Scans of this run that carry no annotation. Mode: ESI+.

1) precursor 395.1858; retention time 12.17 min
203.0691;80.8
204.0750;17.5
205.0859;15.3
221.0784;100.0
222.0870;10.5
269.1176;18.0
281.1579;7.6
299.1708;12.2
309.1476;49.2
310.1544;11.6
319.1906;12.7
327.1582;59.4
328.1603;8.7
345.1707;18.7

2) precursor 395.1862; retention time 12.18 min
203.0694;94.0
204.0725;13.5
205.0844;11.7
221.0802;100.0
222.0869;9.7
257.1528;11.5
269.1206;16.6
299.1592;10.8
309.1476;65.0
310.1519;12.2
319.1834;17.6
327.1577;60.0
328.1598;11.7
345.1675;16.3

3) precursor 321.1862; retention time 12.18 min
67.0549;19.0
69.0682;12.0
109.1005;31.9
139.0395;11.5
147.0817;14.6
175.0756;28.7
176.0789;12.8
177.0536;13.8
179.0692;11.3
192.0826;20.4
193.0849;100.0
194.0909;24.5
219.0990;11.3
303.1950;26.9

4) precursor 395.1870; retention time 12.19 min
203.0702;77.8
204.0767;9.6
205.0916;9.1
221.0795;100.0
222.0797;14.9
269.1146;17.6
299.1609;11.4
309.1461;56.1
310.1499;12.3
319.1852;16.8
327.1567;61.1
328.1670;10.5
345.1693;14.6
346.1715;7.4

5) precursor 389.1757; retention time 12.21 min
95.0847;2.9
109.1026;2.8
201.0479;2.2
207.0669;3.4
215.1139;2.0
255.1012;100.0
256.1008;16.8
273.1119;45.4
274.1174;7.3
311.1636;10.9
312.1864;3.2
315.1225;12.3
316.1212;2.8
329.1710;4.2

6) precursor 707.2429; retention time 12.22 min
501.1122;60.8
629.2532;34.0
647.2356;90.9
648.2510;35.3
687.2600;34.7
689.2426;56.2
689.3160;100.0

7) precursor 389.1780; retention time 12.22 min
109.1006;6.3
203.0715;3.1
211.0279;2.9
255.1002;100.0
255.2326;3.0
256.1025;18.0
256.1533;5.0
257.1184;4.3
273.1111;33.7
274.1098;10.5
295.1414;3.5
311.1671;9.6
315.1209;13.1
316.1273;3.6

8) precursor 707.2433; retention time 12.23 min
301.0715;28.3
501.1154;33.7
502.1232;10.1
519.1316;18.3
520.1367;18.7
629.2431;51.7
630.2400;23.6
647.2449;61.8
648.2792;28.9
671.2699;12.3
689.2678;100.0
690.2791;41.5

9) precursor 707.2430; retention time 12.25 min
121.0290;19.6
301.0679;24.3
501.1276;63.9
502.1528;12.5
519.1298;31.9
520.1412;12.5
629.2333;43.7
629.3260;27.0
630.2388;14.4
647.2557;83.4
648.2570;32.7
651.0699;12.2
689.2585;100.0
690.2521;35.0

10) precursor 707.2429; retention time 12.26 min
121.0300;20.1
301.0696;25.7
501.1209;33.5
502.1529;12.0
519.1258;24.0
520.1467;13.4
611.2233;11.2
629.2457;40.4
630.2415;13.8
647.2447;59.9
648.2522;42.2
649.2405;10.8
689.2478;100.0
690.2692;45.3

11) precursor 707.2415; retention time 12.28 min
121.0271;13.8
301.0720;32.7
501.1198;40.9
502.1075;15.6
519.1194;15.6
520.1279;13.1
611.2216;14.7
629.2314;51.1
630.2443;28.7
647.2451;100.0
648.2555;34.9
649.2924;13.5
689.2583;96.4
690.2592;40.6

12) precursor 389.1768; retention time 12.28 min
95.0876;4.0
215.1053;2.7
217.1617;3.0
229.1157;3.2
255.0999;100.0
256.1045;23.7
273.1101;47.4
274.1107;10.5
311.1583;14.9
312.1747;4.4
315.1251;17.7
315.2556;2.8
316.1187;3.1
329.1809;4.8

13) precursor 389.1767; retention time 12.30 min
203.0680;2.1
229.1204;2.6
230.1244;2.8
241.0887;2.1
255.1001;100.0
256.1046;16.5
256.1494;2.8
257.1097;2.0
273.1114;38.5
274.1100;8.8
311.1586;7.2
312.1644;2.1
313.1798;4.4
315.1225;11.1

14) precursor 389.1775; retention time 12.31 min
227.1122;2.2
229.1217;3.3
255.0992;100.0
256.1029;13.5
257.1086;2.6
273.1115;39.6
274.1159;9.8
311.1650;7.7
312.1675;3.0
313.1809;2.9
315.1205;13.1
316.1321;2.8
329.1756;2.2
331.1937;2.3

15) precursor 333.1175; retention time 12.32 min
93.0663;6.7
181.1081;6.3
191.1157;7.1
205.1193;8.6
213.1252;6.9
229.1176;21.6
241.0813;5.7
255.0993;100.0
256.0999;14.3
256.1387;7.1
273.1127;13.8
299.1999;7.2
317.2071;10.1
331.1880;6.1

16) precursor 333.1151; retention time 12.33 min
166.0849;3.7
177.0595;5.5
181.0990;4.9
191.0764;3.9
209.1025;5.6
217.1269;7.8
227.1033;6.5
229.1229;10.2
255.1006;100.0
256.1034;23.0
271.2607;3.9
273.1170;6.6
273.2075;3.6
317.2106;6.7

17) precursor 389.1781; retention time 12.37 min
95.0852;3.2
203.0680;4.7
221.0834;2.4
227.1045;2.6
229.1205;7.7
255.1023;100.0
256.1049;13.4
273.1117;36.1
274.1114;12.0
311.1637;8.6
313.1448;3.8
315.1182;10.9
316.1247;2.2
329.1734;3.6

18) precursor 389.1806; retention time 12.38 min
95.0852;3.0
227.1070;2.4
229.1248;4.9
255.1013;100.0
256.1074;13.6
257.1061;2.7
273.1103;41.5
274.1130;6.9
311.1651;9.7
312.1680;3.3
313.1428;3.6
315.1215;9.8
316.1234;3.5
329.1717;3.6

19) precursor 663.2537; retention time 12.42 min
301.1155;15.0
475.1355;51.9
475.1913;24.7
476.1343;14.6
585.3054;12.1
603.2615;100.0
604.2535;55.3
604.3534;11.9

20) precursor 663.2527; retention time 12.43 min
301.0633;6.6
475.1335;55.1
476.1349;12.1
547.2092;7.2
585.2376;10.7
603.2560;100.0
604.2717;33.4
604.3613;17.2
605.2573;9.7

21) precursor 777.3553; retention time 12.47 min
221.0847;6.5
255.1832;6.9
273.1114;11.1
283.1699;5.9
311.1632;12.8
329.1807;7.0
333.1201;9.4
343.2345;6.6
371.1823;100.0
372.1870;23.1
373.1869;5.2
389.1910;93.4
390.1962;22.1

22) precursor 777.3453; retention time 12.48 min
189.0882;5.8
221.0776;8.4
273.1100;18.3
283.1725;5.9
311.1612;23.8
329.1700;11.1
330.1728;6.0
351.1707;6.5
371.1869;91.2
372.1923;25.7
389.1970;100.0
390.1993;28.1
390.2773;7.5
434.2402;6.0

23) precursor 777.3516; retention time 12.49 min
265.1571;4.8
273.1110;18.9
311.1750;7.1
329.1736;11.9
333.1317;9.4
334.1446;6.5
371.1839;87.9
372.1907;19.1
373.1856;7.3
389.1931;100.0
390.2004;25.7
390.2954;7.6

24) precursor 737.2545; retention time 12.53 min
181.0549;24.5
531.1301;28.0
574.8601;18.8
641.2479;30.7
659.2528;28.7
660.2703;22.6
677.2482;82.7
678.2527;71.2
719.2668;100.0
720.2393;67.0
733.0300;18.8

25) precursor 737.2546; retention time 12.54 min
177.0677;18.9
331.0742;27.8
531.1364;18.6
549.1008;22.1
549.1586;25.6
659.2282;27.8
659.2760;46.4
677.2446;51.1
678.2493;18.6
719.2474;100.0
720.2756;48.6
721.2812;22.4
721.3804;18.6
735.2836;18.3

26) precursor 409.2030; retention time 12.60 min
69.0685;9.5
95.0846;10.6
189.0559;10.0
201.0533;12.1
203.0700;62.9
207.0646;18.5
221.0805;100.0
222.0830;10.7
229.0870;13.6
257.1165;11.6
313.1772;90.0
314.1852;20.7
331.1889;78.8
332.1947;13.8

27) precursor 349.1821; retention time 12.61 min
69.0693;20.2
189.0543;63.3
201.0537;20.8
203.0685;100.0
204.0697;22.3
207.0669;52.7
217.0865;25.1
221.0813;37.5
229.0874;26.1
271.1340;16.2
313.1792;78.7
314.1797;25.1
331.1842;71.4
332.1845;18.7

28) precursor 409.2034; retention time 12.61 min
189.0557;7.6
203.0699;65.6
204.0710;6.9
207.0632;18.8
221.0805;100.0
222.0842;11.7
229.0879;8.0
243.1015;7.4
247.0959;9.1
257.1181;13.3
313.1779;94.2
314.1825;20.3
331.1891;83.0
332.1915;17.5

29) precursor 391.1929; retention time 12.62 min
189.0596;27.8
201.0893;11.4
203.0693;99.6
207.0677;12.1
215.0663;13.4
221.0790;65.5
229.0873;16.1
243.1298;12.5
257.1170;45.1
271.1288;12.5
313.1758;100.0
314.1810;27.3
331.1864;38.2
332.1935;12.8

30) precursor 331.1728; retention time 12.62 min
69.0694;9.6
109.1019;10.4
189.0538;26.7
201.0542;14.2
203.0681;75.8
204.0773;9.6
205.0826;9.9
217.0850;16.2
221.0833;26.0
229.0846;26.0
243.0952;13.4
257.1127;14.6
313.1797;100.0
314.1793;18.6

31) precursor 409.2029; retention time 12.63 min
189.0551;10.2
203.0706;61.0
204.0743;6.9
207.0647;15.5
217.0863;7.3
221.0810;95.2
222.0847;11.6
229.0853;9.3
235.0983;7.6
257.1177;13.9
313.1794;100.0
314.1830;19.3
331.1893;87.8
332.1913;18.3

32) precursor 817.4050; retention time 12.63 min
113.0950;2.2
221.0810;14.2
313.1798;4.4
331.1884;51.6
332.1919;11.5
349.1991;46.2
350.2050;8.7
373.1987;21.1
374.2019;4.7
391.2100;100.0
392.2128;21.8
393.2167;3.1
409.2210;96.1
410.2252;20.9

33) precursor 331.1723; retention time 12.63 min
189.0557;34.9
201.0521;18.4
203.0694;82.5
205.0867;11.6
207.0639;11.8
215.0708;12.3
215.0995;15.3
221.0792;20.2
229.0878;25.0
231.1019;13.0
243.1015;11.6
257.1165;12.6
313.1789;100.0
314.1849;27.1

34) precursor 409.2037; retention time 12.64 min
189.0548;10.1
201.0542;7.3
203.0700;62.9
204.0718;7.0
207.0646;16.6
221.0802;96.9
222.0841;10.6
229.0847;8.2
247.0964;6.8
257.1161;13.0
313.1783;100.0
314.1820;20.8
331.1897;87.8
332.1931;17.5

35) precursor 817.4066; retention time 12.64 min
221.0802;15.3
313.1798;4.4
331.1899;55.0
332.1931;10.1
349.2003;41.3
350.2031;8.9
373.1999;22.0
374.2032;4.4
391.2101;100.0
392.2137;21.6
393.2191;2.7
409.2216;93.3
410.2242;19.2
411.2292;3.4

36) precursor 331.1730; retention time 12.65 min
69.0695;15.9
109.0996;9.5
189.0548;30.2
201.0555;18.8
203.0692;78.0
207.0607;12.8
215.0723;9.0
217.0829;11.5
221.0826;23.7
229.0854;21.2
231.1010;12.4
257.1126;13.9
313.1790;100.0
314.1842;19.8

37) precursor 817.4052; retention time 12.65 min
221.0801;15.3
313.1797;5.2
331.1890;53.8
332.1923;10.9
349.2003;46.1
350.2047;8.4
373.1993;22.8
374.2014;5.6
391.2101;100.0
392.2129;22.3
393.2173;2.6
409.2210;96.7
410.2245;23.8
411.2255;2.8

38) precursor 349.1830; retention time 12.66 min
69.0696;10.1
189.0538;26.9
201.0542;19.6
203.0696;84.2
207.0640;21.0
215.0741;10.6
217.0858;13.6
221.0798;41.7
229.0842;20.5
243.1016;9.3
313.1779;100.0
314.1842;27.9
331.1864;82.3
332.1931;19.2

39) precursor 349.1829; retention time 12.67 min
189.0540;23.0
201.0564;11.4
203.0691;71.2
207.0664;16.7
215.0680;8.9
217.0834;12.2
221.0814;37.5
222.0798;9.1
229.0848;21.0
257.1162;10.6
313.1803;100.0
314.1825;22.0
331.1885;68.0
332.1928;17.9

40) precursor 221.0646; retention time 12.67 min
79.0549;3.5
83.0127;3.7
91.0525;8.9
107.0868;6.1
119.0835;12.4
129.0707;10.3
132.0588;5.1
135.0768;4.8
147.0797;18.9
157.0624;3.8
175.0752;16.5
176.0709;3.0
203.0699;100.0
204.0742;10.9

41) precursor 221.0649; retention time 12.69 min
91.0534;11.3
105.0684;6.0
107.0473;4.5
107.0833;12.3
119.0858;10.0
129.0675;14.0
147.0786;20.6
157.0655;5.9
173.0556;3.6
175.0733;25.0
176.0792;5.2
203.0702;100.0
204.0713;13.0
205.0915;3.7

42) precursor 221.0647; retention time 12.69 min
79.0531;4.0
91.0538;11.2
105.0700;7.4
107.0830;5.2
119.0836;11.7
129.0684;12.2
147.0400;4.0
147.0801;12.3
157.0627;5.9
174.0371;5.8
175.0353;3.8
175.0772;26.6
203.0700;100.0
204.0758;13.0

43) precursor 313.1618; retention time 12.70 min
81.0691;26.7
173.0943;26.2
187.0690;30.9
189.0912;70.8
201.0889;31.8
203.0664;39.9
214.0970;25.8
215.1071;35.0
228.0790;75.4
229.0860;100.0
230.0845;25.8
231.1012;28.3
240.1310;27.6
243.0946;34.1

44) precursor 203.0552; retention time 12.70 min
77.0383;17.2
91.0543;100.0
103.0533;18.9
105.0695;22.2
107.0468;28.8
107.0849;18.0
117.0683;19.3
119.0868;43.0
128.0622;27.8
129.0677;40.0
132.0585;25.4
147.0792;33.8
174.0294;17.9
175.0708;24.3

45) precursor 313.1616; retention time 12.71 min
173.0914;31.9
187.0798;37.5
189.0913;57.8
201.0880;31.5
203.0701;45.8
215.0720;27.3
215.1018;51.6
228.0804;50.2
229.0853;100.0
243.1007;68.7
257.1101;27.3
257.1835;28.7
271.1660;28.5
295.1644;28.7

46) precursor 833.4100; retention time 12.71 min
331.1973;10.7
347.1813;30.9
348.1893;9.1
349.1963;21.3
365.1968;100.0
365.3008;8.6
366.2039;14.0
373.2068;11.6
391.2123;27.6
392.2184;6.2
409.2241;30.9
410.2177;13.1
425.2121;18.0
426.2133;6.5

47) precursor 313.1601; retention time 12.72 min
189.0886;65.4
190.1002;22.4
201.0879;41.8
203.0687;40.9
211.1047;21.5
215.0753;23.3
215.1049;42.0
227.1088;23.8
228.0766;64.9
229.0833;100.0
243.1005;35.8
257.1823;25.6
285.1847;35.8
295.1814;21.9

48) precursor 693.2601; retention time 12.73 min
197.1556;32.5
505.1673;53.5
633.2584;100.0
634.2569;44.6
635.3257;34.4
678.3385;37.6

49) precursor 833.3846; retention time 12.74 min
221.0835;8.1
237.0765;7.9
331.1873;12.9
347.1816;30.6
349.1987;16.1
363.1860;7.6
365.1955;100.0
366.1944;20.4
391.2007;27.4
392.2098;11.2
409.2184;30.3
410.2190;13.2
425.2185;24.0
426.2461;8.2

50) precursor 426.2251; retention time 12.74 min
203.0660;37.9
203.1042;12.0
207.0668;15.6
219.0669;10.1
221.0806;88.0
247.0917;12.5
313.1791;77.6
314.1862;12.2
329.1785;13.0
331.1900;100.0
332.1902;23.1
347.1878;13.9
349.2024;8.7
373.2024;16.4

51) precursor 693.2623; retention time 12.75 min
331.0850;49.6
505.1436;43.6
633.2657;100.0
634.2643;32.2
635.2676;21.6

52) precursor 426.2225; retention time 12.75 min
95.0854;12.3
203.0727;31.2
207.0704;12.8
221.0819;89.3
275.1214;14.8
287.1995;12.2
313.1771;69.3
314.1857;15.1
331.1895;100.0
332.1949;30.1
347.1813;19.6
349.1949;14.8
373.2032;12.6
391.2076;9.7

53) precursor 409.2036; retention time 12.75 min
69.0694;6.0
189.0544;8.7
203.0701;54.3
204.0729;7.2
207.0653;15.3
221.0804;81.7
222.0841;10.5
229.0858;7.5
257.1169;11.3
313.1787;100.0
314.1817;19.3
331.1898;80.0
332.1923;16.9
373.1989;5.7

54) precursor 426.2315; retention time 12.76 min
203.0707;36.0
205.0848;9.0
207.0627;16.2
219.0655;10.6
221.0804;92.6
235.0984;11.2
247.1038;9.1
257.1213;10.5
313.1793;77.1
314.1826;20.5
331.1892;100.0
332.1949;18.5
347.1773;15.5
373.2010;15.4

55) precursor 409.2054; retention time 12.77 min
189.0536;9.9
201.0546;6.8
203.0696;58.7
204.0735;7.6
207.0644;16.5
221.0805;98.8
222.0821;12.1
229.0872;8.6
243.1021;6.8
257.1160;13.7
313.1789;100.0
314.1808;20.6
331.1894;85.8
332.1924;18.7

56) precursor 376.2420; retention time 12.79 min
125.0632;29.0
191.0700;33.3
204.0731;40.8
204.1086;32.3
209.1512;32.3
218.1238;30.6
241.1223;31.7
258.1278;29.6
259.1226;28.0
275.1917;31.7
292.1975;86.0
293.1944;78.5
302.1795;100.0
315.1768;26.9

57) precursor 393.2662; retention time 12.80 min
203.0673;45.0
204.0736;13.0
207.1036;12.6
217.0833;7.9
221.0799;19.0
243.1029;6.9
257.1181;12.4
313.1819;20.4
314.1867;15.2
331.1943;7.6
359.1865;7.7
376.2575;100.0
377.2645;23.8
378.2616;5.3

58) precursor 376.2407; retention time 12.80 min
123.1229;13.4
175.0654;13.2
204.0745;18.2
209.1251;45.3
209.1644;16.3
230.0874;14.6
232.1039;19.7
275.1814;13.7
292.1972;75.1
293.1876;73.6
302.1828;100.0
303.1884;38.9
348.2576;13.2
358.2501;19.9

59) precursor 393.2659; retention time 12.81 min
93.0695;9.1
153.0862;4.3
203.0705;13.1
204.0747;5.7
207.1024;10.4
221.0803;10.5
231.0984;5.5
271.1345;4.5
313.1833;9.3
314.1849;10.8
331.1840;4.1
359.1872;6.3
376.2556;100.0
377.2583;29.4

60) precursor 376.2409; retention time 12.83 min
204.0778;6.4
208.1393;7.6
209.1265;61.4
210.1337;7.9
218.1236;15.4
274.1879;6.5
275.1729;16.3
292.2001;69.9
293.1857;67.9
294.1862;14.6
302.1843;100.0
303.1809;26.7
358.2435;30.2
359.2471;7.9

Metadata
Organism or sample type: Eremophila lehmanniana
Acquired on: micrOTOF-Q II
Study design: Leaf extracts of 291 species and subspecies of the plant tribe Myoporeae, mainly Eremophila, were profiled by untargeted LC-MS/MS to build a molecular network of chemical diversity. Samples are grouped by phylogenetic clade, leaf traits, pollination, distribution and traditional use. Pooled QC samples are included.
Setting: southwestern temperate
Phylogenetic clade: h14
Material: leaf extract
Dataset: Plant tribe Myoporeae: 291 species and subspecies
